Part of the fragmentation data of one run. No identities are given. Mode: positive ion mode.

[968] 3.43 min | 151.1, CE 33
123.0:100%,
124.0:34%,
151.0:22%

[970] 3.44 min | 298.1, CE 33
165.1:8%,
251.0:2%,
263.0:100%,
265.2:3%,
266.1:4%,
279.2:8%,
280.0:7%,
280.8:76%

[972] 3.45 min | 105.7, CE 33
87.9:4%,
88.8:3%,
106.0:100%

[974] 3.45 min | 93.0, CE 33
60.8:2%,
63.9:1%,
74.0:1%,
74.8:2%,
78.9:1%,
93.0:100%

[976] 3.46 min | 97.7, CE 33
54.9:2%,
68.9:2%,
70.1:1%,
97.9:100%

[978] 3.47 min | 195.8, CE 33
163.2:29%,
163.9:100%,
177.0:5%,
178.0:5%,
179.0:2%,
181.7:6%

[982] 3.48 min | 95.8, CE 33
66.9:1%,
95.9:100%

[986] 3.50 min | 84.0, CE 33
82.9:3%,
83.8:100%

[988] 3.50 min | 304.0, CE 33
199.2:19%,
271.2:5%,
285.2:3%,
286.1:6%,
286.8:100%

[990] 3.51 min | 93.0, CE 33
61.0:1%,
74.9:2%,
93.0:100%

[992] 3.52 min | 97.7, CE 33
54.9:2%,
68.9:3%,
97.9:100%

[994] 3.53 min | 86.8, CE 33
85.9:84%,
87.0:100%

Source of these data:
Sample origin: Nicotiana tabacum
Run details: material: leaf; strain: White Burley; method: LC-MS positive ion mode, Thermo LTQ
Data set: M-CMV infected Nicotiana tabacum
Accession: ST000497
